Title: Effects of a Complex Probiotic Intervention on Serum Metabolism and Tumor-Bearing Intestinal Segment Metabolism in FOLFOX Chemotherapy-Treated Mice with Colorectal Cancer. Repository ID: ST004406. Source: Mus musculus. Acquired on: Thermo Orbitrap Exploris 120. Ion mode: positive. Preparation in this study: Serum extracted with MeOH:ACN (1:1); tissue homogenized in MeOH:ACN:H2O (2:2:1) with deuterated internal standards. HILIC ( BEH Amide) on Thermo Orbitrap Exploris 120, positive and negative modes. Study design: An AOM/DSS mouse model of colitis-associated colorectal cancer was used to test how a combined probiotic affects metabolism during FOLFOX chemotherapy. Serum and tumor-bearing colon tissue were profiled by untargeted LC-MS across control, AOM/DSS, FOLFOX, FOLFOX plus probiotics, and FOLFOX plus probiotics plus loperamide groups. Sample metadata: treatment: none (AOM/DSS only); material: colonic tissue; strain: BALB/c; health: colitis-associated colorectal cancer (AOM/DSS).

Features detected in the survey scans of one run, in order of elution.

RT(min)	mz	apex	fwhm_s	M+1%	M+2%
3.35	493.933	8.6e5	3	-	-
3.35	595.952	8.3e5	3	19	-
3.35	504.888	6.6e5	9	-	-
3.35	275.160	5.7e5	3	-	-
3.35	158.030	5.1e5	3	-	-
3.35	484.885	5.0e5	9	-	-
3.35	555.934	4.9e5	3	-	-
3.35	369.084	4.9e5	3	-	-
3.35	763.916	4.8e5	4	-	-
3.35	509.964	3.8e5	4	-	-
3.35	376.942	3.5e5	4	-	-
3.35	496.958	3.5e5	7	-	-
3.35	847.898	3.5e5	5	-	-
3.35	639.916	3.4e5	3	-	-
3.35	460.924	2.9e5	7	-	-
3.35	344.984	2.7e5	25	-	-
3.35	551.975	2.4e5	3	-	-
3.35	566.889	2.3e5	8	-	-
3.35	741.934	2.2e5	3	-	-
3.35	568.842	2.2e5	8	-	-
3.35	723.897	2.2e5	3	-	-
3.35	699.936	2.0e5	3	-	-
3.35	807.878	2.0e5	3	-	-
3.35	458.946	2.0e5	3	-	-
3.35	378.920	1.8e5	3	-	-
3.35	1037.843	1.8e5	3	-	-
3.35	761.936	1.7e5	3	-	-
3.35	835.345	1.5e5	3	-	-
3.35	608.885	1.5e5	3	-	-
3.35	648.891	1.3e5	3	-	-
3.36	132.087	1.1e6	3	-	-
3.36	132.064	6.9e5	3	-	-
3.36	198.069	5.0e5	7	-	-
3.36	486.839	4.3e5	8	-	-
3.36	698.795	3.9e5	8	-	-
3.36	72.056	2.2e5	3	-	-
3.36	692.867	2.0e5	9	-	-
3.36	522.924	1.7e5	9	-	-
3.36	192.015	1.2e5	3	-	-
3.37	318.900	1.5e6	9	-	-
3.37	296.918	5.5e5	7	-	-
3.37	132.096	4.6e5	4	-	-
3.37	294.938	2.5e5	5	-	-
3.38	424.864	1.7e6	9	-	-
3.38	446.846	1.5e6	9	-	-
3.38	570.847	1.3e6	9	-	-
3.38	526.883	9.9e5	9	-	-
3.38	508.846	9.3e5	9	-	-
3.38	464.882	9.2e5	9	-	-
3.38	568.867	4.5e5	8	-	-
3.38	380.899	4.4e5	8	-	-
3.38	590.850	4.3e5	8	-	-
3.38	208.938	3.4e5	7	-	-
3.38	317.924	3.4e5	7	-	-
3.38	520.919	3.3e5	8	-	-
3.38	341.885	2.8e5	8	-	-
3.38	544.906	2.8e5	8	-	-
3.38	778.828	2.7e5	7	-	-
3.38	760.793	2.6e5	8	-	-
3.38	636.792	2.6e5	8	-	-
3.38	372.887	2.2e5	12	-	-
3.38	426.987	2.1e5	21	-	-
3.38	880.833	1.5e5	5	-	-
3.38	823.792	1.1e5	5	-	-
3.39	402.882	1.6e6	9	-	-
3.39	462.878	8.4e5	8	-	-
3.39	716.829	8.1e5	9	23	-
3.39	462.902	6.1e5	9	-	-
3.39	528.849	5.2e5	9	-	-
3.39	630.868	5.1e5	8	-	-
3.39	884.793	4.4e5	8	56	-
3.39	506.867	4.3e5	9	-	-
3.39	882.814	3.4e5	7	-	-
3.39	628.888	3.2e5	8	-	-
3.39	358.892	3.1e5	7	-	-
3.39	650.871	2.9e5	8	-	-
3.39	1074.740	2.8e5	5	-	-
3.39	966.797	2.7e5	5	-	-
3.39	544.880	2.7e5	8	-	-
3.39	844.775	2.7e5	5	-	-
3.39	798.831	2.6e5	8	-	-
3.39	782.774	2.6e5	8	-	-
3.39	714.850	2.5e5	5	-	-
3.39	527.879	2.4e5	7	-	-
3.39	758.814	2.3e5	7	-	-
3.39	928.755	2.0e5	4	-	-
3.39	1021.754	1.9e5	4	-	-
3.39	465.853	1.8e5	10	-	-
3.39	261.130	1.7e5	10	-	-
3.40	592.829	7.0e5	9	-	-
3.40	800.811	5.7e5	7	38	-
3.40	614.811	5.3e5	7	-	-
3.40	738.810	4.5e5	8	31	-
3.40	552.811	4.1e5	8	-	-
3.40	968.776	3.9e5	7	42	-
3.40	332.894	3.5e5	17	-	-
3.40	694.847	3.5e5	9	-	-
3.40	734.853	3.3e5	4	-	-
3.40	990.755	2.9e5	8	-	-
3.40	1052.757	2.9e5	5	-	-
3.40	672.852	2.7e5	5	-	-
3.40	588.870	2.5e5	7	-	-
3.40	796.851	2.5e5	8	-	-
3.40	1136.742	2.3e5	5	-	-
3.40	1134.760	2.1e5	5	-	-
3.40	674.832	2.0e5	8	-	-
3.40	351.996	1.8e5	9	-	-
3.40	712.870	1.8e5	8	-	-
3.40	612.830	1.6e5	7	-	-
3.40	904.796	1.6e5	7	-	-
3.41	203.139	1.1e6	4	-	-
3.41	654.829	1.1e6	8	24	-
3.41	632.847	9.6e5	9	29	-
3.41	676.811	6.8e5	8	25	-
3.41	247.004	5.8e5	22	-	-
3.41	652.849	4.5e5	8	-	-
3.41	411.010	4.2e5	18	-	-
3.41	530.828	4.2e5	9	-	-
3.41	822.793	3.7e5	8	-	-
3.41	906.775	3.6e5	8	-	-
3.41	736.831	2.2e5	9	-	-
3.41	611.861	1.8e5	6	-	-
3.42	118.061	1.5e6	9	-	-
3.42	359.888	5.9e5	9	-	-
3.42	441.891	3.8e5	5	-	-
3.42	210.133	3.5e5	11	-	-
3.42	586.890	2.8e5	8	-	-
3.42	246.156	2.6e5	12	-	-
3.42	571.844	2.6e5	9	-	-
3.42	507.862	2.2e5	6	-	-
3.42	438.859	2.1e5	11	-	-
3.42	526.431	1.7e5	6	-	-
3.42	509.842	1.3e5	3	-	-
3.42	531.824	1.3e5	4	-	-
3.44	425.859	4.7e5	10	-	-
3.44	335.926	3.9e5	12	-	-
3.44	401.898	3.8e5	9	-	-
3.44	132.091	2.3e5	2	-	-
3.44	403.877	2.3e5	9	-	-
3.44	549.862	1.9e5	10	-	-
3.44	487.860	1.8e5	4	-	-
3.44	485.881	1.6e5	3	-	-
3.44	418.856	1.5e5	3	-	-
3.44	302.974	1.4e5	14	-	-
3.44	132.116	1.3e5	4	-	-
3.44	132.037	1.3e5	3	-	-
3.44	260.196	1.1e5	3	-	-
3.44	480.856	9.3e4	3	-	-
3.45	319.895	1.1e6	12	-	-
3.45	144.102	1.1e6	3	-	-
3.45	187.108	6.4e5	3	-	-
3.45	205.118	3.6e5	14	-	-
3.45	542.857	9.9e4	3	-	-
3.46	331.931	3.5e5	7	-	-
3.46	120.106	1.8e5	13	-	-
3.46	338.901	1.4e5	12	-	-
3.46	413.934	1.1e5	5	-	-
3.46	186.149	9.9e4	3	-	-
3.46	143.118	9.6e4	4	-	-
3.47	129.066	6.4e5	7	-	-
3.47	127.123	5.0e5	16	-	-
3.47	253.923	4.1e5	15	-	-
3.47	265.960	1.9e5	7	-	-
3.47	347.963	1.8e5	7	-	-
3.47	371.924	1.8e5	6	-	-
3.47	74.071	1.6e5	11	-	-
3.47	307.970	1.6e5	8	-	-
3.47	127.098	1.3e5	11	-	-
3.47	88.087	1.1e5	10	-	-
3.47	153.063	1.1e5	8	-	-
3.47	76.076	1.0e5	14	-	-
3.47	157.097	1.0e5	5	-	-
3.47	294.938	9.5e4	6	-	-
3.48	295.934	3.3e5	14	-	-
3.48	131.081	3.2e5	5	-	-
3.48	184.920	3.1e5	11	-	-
3.48	75.055	3.0e5	12	-	-
3.48	132.066	2.8e5	10	-	-
3.48	125.082	1.8e5	8	-	-
3.48	281.149	1.3e5	4	-	-
3.48	120.003	1.2e5	9	-	-
3.48	128.143	9.8e4	14	-	-
3.48	250.178	9.8e4	12	-	-
3.48	186.123	9.3e4	13	-	-
3.49	121.079	1.5e6	5	-	-
3.49	99.055	1.1e6	5	-	-
3.49	84.081	4.2e5	14	-	-
3.49	102.066	3.1e5	10	-	-
3.49	246.119	3.0e5	4	-	-
3.49	160.097	2.7e5	16	-	-
3.49	229.962	2.6e5	12	-	-
3.49	173.103	2.2e5	10	-	-
3.49	190.143	1.9e5	5	-	-
3.49	99.091	1.9e5	11	-	-
3.49	198.124	1.6e5	14	-	-
3.49	91.058	1.4e5	4	-	-
3.49	104.065	1.4e5	5	-	-
3.49	111.055	1.2e5	14	-	-
3.49	120.096	1.2e5	14	-	-
3.49	113.082	1.1e5	13	-	-
